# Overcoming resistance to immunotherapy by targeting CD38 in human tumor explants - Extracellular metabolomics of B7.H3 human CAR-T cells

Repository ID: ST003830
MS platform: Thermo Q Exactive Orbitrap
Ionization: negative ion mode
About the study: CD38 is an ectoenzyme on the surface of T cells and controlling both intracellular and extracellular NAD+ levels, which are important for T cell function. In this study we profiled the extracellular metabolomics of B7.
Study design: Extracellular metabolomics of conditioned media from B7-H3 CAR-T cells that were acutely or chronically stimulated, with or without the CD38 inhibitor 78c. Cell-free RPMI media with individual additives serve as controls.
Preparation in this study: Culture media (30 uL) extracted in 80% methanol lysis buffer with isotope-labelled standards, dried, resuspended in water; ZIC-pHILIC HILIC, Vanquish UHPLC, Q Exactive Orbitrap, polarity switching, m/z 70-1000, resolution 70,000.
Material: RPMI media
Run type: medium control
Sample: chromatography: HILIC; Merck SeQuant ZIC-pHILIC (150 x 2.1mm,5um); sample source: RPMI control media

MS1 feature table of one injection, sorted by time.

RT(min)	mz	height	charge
9.53	294.082	2.4e5	-
9.55	432.923	5.2e5	-
9.57	261.072	2.5e6	1
9.57	349.041	9.0e5	-
9.57	170.993	7.8e5	-
9.57	337.077	7.1e5	-
9.57	577.902	4.8e5	-
9.57	132.867	2.5e5	-
9.57	137.035	2.3e5	-
9.59	866.858	1.2e6	1
9.59	432.672	5.7e5	2
9.60	577.233	8.3e5	3
9.60	201.099	4.1e5	-
9.62	166.054	8.3e5	-
9.62	385.062	4.4e5	-
9.62	243.062	4.3e5	-
9.62	247.081	2.8e5	-
9.64	265.082	1.8e6	-
9.64	324.093	1.1e6	1
9.64	345.937	3.3e5	-
9.66	346.137	3.3e5	-
9.68	258.070	3.0e5	-
9.68	289.067	3.0e5	-
9.70	314.965	5.8e5	-
9.70	177.040	5.6e5	-
9.70	332.976	4.0e5	-
9.70	291.071	3.6e5	-
9.70	272.085	3.1e5	-
9.70	294.179	2.5e5	-
9.72	365.053	2.2e6	1
9.72	231.059	1.5e6	-
9.72	209.030	1.2e6	-
9.72	127.999	1.1e6	-
9.72	284.098	9.6e5	-
9.72	193.035	8.8e5	-
9.72	278.000	8.8e5	-
9.72	251.040	8.4e5	-
9.72	100.985	8.3e5	-
9.72	257.032	7.9e5	-
9.72	175.061	6.9e5	-
9.72	288.053	3.7e5	-
9.72	279.035	3.6e5	-
9.72	200.056	3.5e5	-
9.72	104.031	3.1e5	-
9.72	185.009	3.1e5	-
9.72	148.061	2.8e5	-
9.72	191.010	2.4e5	-
9.72	183.029	2.4e5	-
9.72	170.997	2.2e5	-
9.74	219.050	2.3e6	1
9.74	246.042	2.2e6	-
9.74	203.019	1.4e6	1
9.74	105.038	1.4e6	-
9.74	243.014	1.3e6	1
9.74	201.040	1.3e6	1
9.74	379.068	9.8e5	-
9.74	141.019	7.6e5	-
9.74	236.987	6.6e5	-
9.74	285.986	6.5e5	-
9.74	364.057	6.1e5	-
9.74	234.061	5.0e5	-
9.74	220.028	4.8e5	-
9.74	248.041	4.8e5	-
9.74	208.009	4.6e5	-
9.74	144.028	4.4e5	-
9.74	343.030	3.9e5	-
9.74	427.035	3.6e5	-
9.74	292.084	3.3e5	-
9.74	104.039	3.2e5	-
9.74	253.041	3.2e5	-
9.74	305.032	2.9e5	-
9.74	72.009	2.6e5	-
9.74	407.083	2.5e5	-
9.74	264.053	2.5e5	-
9.74	318.044	2.4e5	-
9.74	303.997	2.3e5	-
9.76	190.035	1.2e6	-
9.76	217.063	1.2e6	-
9.76	108.042	1.1e6	-
9.76	382.100	6.8e5	-
9.76	245.046	5.6e5	-
9.76	153.019	4.8e5	-
9.76	77.028	4.5e5	-
9.76	389.985	4.1e5	-
9.76	144.015	4.0e5	-
9.76	204.051	3.5e5	-
9.76	176.056	2.9e5	-
9.76	295.052	2.8e5	-
9.76	216.067	2.7e5	-
9.76	106.039	2.6e5	-
9.76	191.029	2.6e5	-
9.76	278.068	2.5e5	-
9.76	275.056	2.4e5	-
9.76	116.959	2.2e5	-
9.78	304.048	1.4e6	-
9.78	390.981	1.3e6	-
9.78	214.048	1.1e6	-
9.78	321.046	1.1e6	1
9.78	276.053	1.0e6	-
9.78	159.030	8.4e5	-
9.78	273.070	7.4e5	-
9.78	159.041	5.8e5	-
9.78	344.975	4.8e5	-
9.78	216.051	4.0e5	-
9.78	266.998	3.6e5	-
9.78	351.037	2.7e5	-
9.78	222.991	2.3e5	-
9.78	287.069	2.3e5	-
9.78	371.986	2.2e5	-
9.80	160.025	2.3e6	1
9.80	305.051	1.7e6	-
9.80	303.051	4.6e5	-
9.80	240.062	3.9e5	-
9.80	103.999	3.8e5	-
9.82	391.088	8.6e5	1
9.82	371.974	6.3e5	-
9.82	292.067	6.2e5	-
9.82	215.019	6.2e5	-
9.82	152.002	5.2e5	-
9.82	349.077	4.7e5	-
9.82	91.022	4.6e5	-
9.82	146.037	3.5e5	-
9.82	242.067	3.2e5	-
9.82	249.061	3.2e5	-
9.82	198.040	2.6e5	-
9.82	395.083	2.4e5	-
9.84	146.039	1.1e6	-
9.84	359.044	6.2e5	-
9.84	353.036	5.8e5	-
9.84	205.035	4.4e5	-
9.84	321.094	4.4e5	-
9.84	146.055	2.8e5	-
9.84	332.060	2.5e5	-
9.84	346.058	2.3e5	-
9.85	372.970	2.2e6	1
9.85	409.098	1.2e6	1
9.85	144.006	8.3e5	-
9.85	333.045	4.0e5	-
9.85	218.066	4.0e5	-
9.85	139.003	3.5e5	-
9.85	276.072	3.2e5	-
9.85	232.082	2.9e5	-
9.85	262.056	2.8e5	-
9.85	172.061	2.5e5	-
9.85	233.030	2.3e5	-
9.87	337.062	1.7e6	1
9.87	297.021	1.5e6	1
9.87	290.051	1.0e6	-
9.87	147.043	6.9e5	-
9.87	187.024	6.1e5	-
9.87	186.025	5.7e5	-
9.87	377.072	5.2e5	-
9.87	250.019	4.6e5	-
9.87	331.055	4.2e5	-
9.87	337.050	4.0e5	-
9.87	360.055	3.6e5	-
9.87	151.056	3.6e5	-
9.87	405.067	3.5e5	-
9.87	488.161	3.4e5	-
9.87	320.061	2.8e5	-
9.87	202.072	2.6e5	-
9.87	276.044	2.3e5	-
9.89	267.011	2.2e6	1
9.89	134.049	8.2e5	-
9.89	107.066	6.5e5	-
9.89	246.061	4.8e5	-
9.89	162.040	4.5e5	-
9.89	184.001	4.3e5	-
9.89	231.014	3.6e5	-
9.89	228.051	2.9e5	-
9.89	375.018	2.3e5	-
9.91	343.123	4.1e5	-
9.91	321.141	3.7e5	-
9.91	409.025	2.5e5	-
9.93	130.087	2.6e6	-
9.93	186.040	2.1e6	1
9.93	275.040	1.9e6	-
9.93	189.040	6.8e5	-
9.93	239.114	2.7e5	-
9.93	182.009	2.5e5	-
9.93	208.020	2.3e5	-
9.95	267.071	3.4e5	-
9.97	301.065	1.7e6	1
9.97	198.954	8.2e5	-
9.97	293.051	3.8e5	-
9.97	258.920	3.5e5	-
9.97	323.047	3.3e5	-
9.99	96.977	8.1e5	-
9.99	340.124	4.9e5	-
9.99	242.961	2.9e5	-
9.99	459.007	2.6e5	-
10.01	160.061	1.4e6	1
10.01	257.125	4.4e5	-
10.01	102.019	4.2e5	-
10.01	274.056	4.2e5	-
10.01	331.013	2.5e5	-
10.01	132.070	2.2e5	-
10.03	270.988	1.0e6	-
10.03	433.079	8.4e5	-
10.03	411.058	5.2e5	-
10.03	309.031	4.4e5	-
10.03	346.039	4.2e5	-
10.03	278.051	4.1e5	-
10.03	442.069	3.8e5	-
10.03	243.062	3.5e5	-
10.03	236.003	2.9e5	-
10.03	89.035	2.8e5	-
10.03	309.018	2.7e5	-
10.03	188.056	2.6e5	-
10.03	173.957	2.5e5	-
10.05	114.019	2.0e6	-
10.05	175.047	1.4e6	-
10.05	232.924	1.2e6	-
10.05	154.947	1.0e6	-
10.05	172.010	6.8e5	-
10.05	377.053	4.8e5	-
10.05	133.027	4.7e5	-
10.05	374.053	4.6e5	-
10.05	303.023	4.2e5	-
10.05	199.024	4.1e5	-
10.05	292.059	4.0e5	-
10.05	330.066	3.9e5	-
10.05	169.986	3.7e5	-
10.05	450.948	3.7e5	-
10.05	383.972	3.6e5	-
10.05	272.040	2.7e5	-
10.05	232.046	2.7e5	-
10.05	214.035	2.5e5	-
10.05	474.146	2.4e5	-
10.05	194.004	2.4e5	-
10.05	310.901	2.4e5	-
10.07	335.061	3.9e5	-
10.07	477.068	3.8e5	-
10.07	276.036	3.8e5	-
10.07	202.035	3.6e5	-
10.07	360.037	2.3e5	-
10.08	395.063	1.4e6	1
10.08	224.023	5.4e5	-
10.08	394.067	3.6e5	-
10.08	405.084	2.8e5	-
10.08	319.030	2.6e5	-
10.10	171.006	1.2e6	-
10.10	212.020	4.6e5	-
10.10	306.063	4.5e5	-
10.10	461.073	3.9e5	-
10.10	333.074	2.8e5	-
10.10	259.056	2.3e5	-
10.12	319.075	2.3e6	1
10.12	363.073	2.1e6	-
10.12	346.007	1.3e6	1
10.12	336.074	6.7e5	1
10.12	229.011	6.2e5	-
10.12	474.095	2.8e5	-
10.12	350.053	2.5e5	-
10.12	450.105	2.4e5	-
10.12	338.090	2.4e5	-
10.14	336.109	2.4e6	-
10.14	169.014	2.3e5	-
10.16	164.048	3.7e5	-
10.18	351.074	6.0e5	-
10.18	251.051	4.0e5	-
10.18	338.021	3.8e5	-
10.18	285.095	3.8e5	-
10.18	381.030	3.2e5	-
10.18	291.035	3.1e5	-
10.18	469.083	2.4e5	-
10.18	283.066	2.3e5	-
10.20	130.087	2.4e6	-
10.20	122.024	2.3e6	1
10.20	268.029	2.2e6	-
10.20	127.999	1.5e6	-
10.20	256.046	1.2e6	1
10.20	308.098	1.0e6	-
10.20	267.033	5.8e5	-
10.20	164.063	4.6e5	-
10.20	164.050	3.8e5	-
10.20	345.011	3.1e5	-
10.20	506.172	2.4e5	-
10.22	351.102	2.2e6	1
10.22	364.985	4.6e5	-
10.22	329.120	3.7e5	-
10.22	243.014	3.4e5	-
10.22	166.998	2.5e5	-
10.24	190.052	4.9e5	-
10.24	533.134	3.0e5	-
10.24	538.147	2.9e5	-
10.26	204.036	3.4e5	-
10.26	191.010	3.0e5	-
10.26	373.084	2.7e5	-
10.26	279.083	2.6e5	-
10.26	442.962	2.5e5	-
10.26	227.019	2.5e5	-
10.26	296.086	2.2e5	-
10.28	218.030	2.5e6	-
10.28	337.041	2.2e6	1
10.28	186.038	2.1e6	1
10.28	208.028	9.0e5	-
10.28	378.065	7.7e5	-
10.28	193.035	4.0e5	-
10.28	371.046	3.8e5	-
10.28	341.108	3.4e5	-
10.28	202.012	2.8e5	-
10.28	100.988	2.7e5	-
10.28	277.943	2.5e5	-
10.28	261.131	2.4e5	-
10.30	130.022	1.3e6	-
10.30	316.064	6.7e5	-
10.30	396.076	3.3e5	-
10.30	279.035	2.3e5	-
10.32	381.083	5.9e5	-
10.32	355.051	4.4e5	-
10.32	274.002	3.3e5	-
10.32	466.131	2.6e5	-
10.34	382.079	2.2e6	1
10.34	219.050	7.4e5	-
10.35	73.029	1.8e6	-
10.35	296.037	1.1e6	-
10.35	580.258	6.7e5	1
10.35	339.056	3.9e5	-
10.35	364.057	2.2e5	-
10.37	468.958	2.6e5	-
10.39	347.042	1.0e6	1
10.39	365.053	9.4e5	-
10.39	362.041	4.8e5	-
10.39	346.046	3.2e5	-
10.41	381.048	9.8e5	-
10.41	258.038	3.2e5	-
10.41	392.063	2.7e5	-
10.41	343.016	2.4e5	-
10.43	395.027	6.3e5	-
10.43	188.986	2.5e5	-
10.43	366.989	2.4e5	-
10.45	293.996	6.5e5	-
10.45	82.030	5.0e5	-
10.45	340.124	4.6e5	-
10.45	637.048	3.7e5	-
10.45	380.051	2.8e5	-
10.45	351.037	2.6e5	-
10.45	168.999	2.3e5	-
10.45	157.014	2.3e5	-
10.45	306.968	2.3e5	-
10.47	152.980	2.2e6	-
10.47	217.015	2.1e6	-
10.47	405.028	1.4e6	-
10.47	313.003	9.6e5	-
10.47	361.038	8.0e5	-
10.47	191.026	7.5e5	-
10.47	559.059	6.7e5	1
10.47	147.034	6.2e5	-
10.47	113.005	5.4e5	-
10.47	213.001	5.2e5	-
10.47	486.023	5.1e5	-
10.47	418.043	4.8e5	-
10.47	319.047	4.6e5	-
10.47	129.023	4.5e5	-
10.47	251.017	4.3e5	-
10.47	504.033	4.0e5	-
10.47	439.012	3.6e5	-
10.47	129.013	3.4e5	-
10.47	299.038	3.3e5	-
10.47	116.983	3.2e5	-
10.47	304.988	3.2e5	-
10.47	190.982	3.0e5	-
10.47	601.069	2.8e5	-
10.47	204.998	2.7e5	-
10.47	599.018	2.7e5	-
10.47	655.059	2.5e5	-
10.47	421.002	2.4e5	-
10.49	487.019	1.8e6	1
10.49	130.998	1.3e6	-
10.49	441.049	1.3e6	1
10.49	343.028	1.2e6	1
10.49	505.030	1.1e6	1
10.49	363.037	1.1e6	-
10.49	147.023	7.1e5	-
10.49	281.027	6.8e5	-
10.49	216.019	5.6e5	-
10.49	250.986	4.9e5	-
10.49	436.053	4.6e5	-
10.49	146.975	3.6e5	-
10.49	230.999	3.3e5	-
10.49	168.954	3.0e5	-
10.49	446.074	2.9e5	-
10.49	617.030	2.8e5	-
10.49	209.040	2.6e5	-
10.49	523.040	2.2e5	-
10.51	245.030	1.1e6	1
10.51	502.979	1.1e6	1
10.51	520.990	7.7e5	-
10.51	208.046	5.4e5	-
10.51	253.049	4.1e5	-
10.51	558.062	3.5e5	-
10.51	312.007	2.8e5	-
10.53	76.970	1.7e6	-
10.53	173.026	3.9e5	-
10.55	294.993	2.5e6	1
10.55	443.013	1.9e6	1
10.55	95.980	1.3e6	-
10.55	228.051	5.3e5	-
10.55	251.003	4.6e5	-
